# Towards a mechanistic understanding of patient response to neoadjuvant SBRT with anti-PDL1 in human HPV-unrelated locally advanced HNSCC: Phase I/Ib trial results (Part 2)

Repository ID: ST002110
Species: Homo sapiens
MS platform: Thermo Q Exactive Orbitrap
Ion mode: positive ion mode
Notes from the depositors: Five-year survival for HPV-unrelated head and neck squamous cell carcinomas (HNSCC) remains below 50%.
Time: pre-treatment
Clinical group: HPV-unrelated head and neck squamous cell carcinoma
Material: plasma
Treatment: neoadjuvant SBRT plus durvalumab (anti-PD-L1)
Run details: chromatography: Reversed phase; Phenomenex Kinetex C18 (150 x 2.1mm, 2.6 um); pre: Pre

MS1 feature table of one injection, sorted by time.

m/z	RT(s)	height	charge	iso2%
86.559	228	2.2e5	-	-
544.339	228	2.1e5	-	-
701.558	228	2.1e5	1	-
123.049	228	1.9e5	-	-
341.923	228	1.8e5	-	-
298.144	228	1.8e5	2	-
808.585	228	1.7e5	-	-
130.035	228	1.6e5	-	-
73.532	228	1.5e5	-	-
104.030	228	1.5e5	-	-
290.139	228	1.5e5	-	-
336.909	228	1.3e5	-	-
186.000	228	1.2e5	-	-
326.880	228	1.2e5	-	-
142.967	228	1.1e5	-	-
129.524	228	1.0e5	-	-
315.929	228	1.0e5	-	-
130.958	228	9.9e4	-	-
310.652	228	8.8e4	-	-
148.986	228	7.8e4	-	-
782.568	228	4.1e5	1	-
203.022	228	3.5e5	-	-
288.633	228	3.4e5	-	-
221.994	228	3.0e5	-	-
310.161	228	3.0e5	2	-
149.953	228	3.0e5	-	-
208.039	228	3.0e5	-	-
407.756	228	3.0e5	2	-
399.763	228	3.0e5	-	-
240.099	228	2.8e5	-	-
400.763	228	2.8e5	-	-
784.584	228	2.8e5	1	-
112.516	228	2.8e5	-	-
288.640	228	2.7e5	-	-
82.537	228	2.6e5	-	-
225.972	228	2.6e5	-	-
180.044	228	2.3e5	-	-
418.747	228	2.1e5	-	-
184.073	228	2.1e5	-	-
185.988	228	2.0e5	-	-
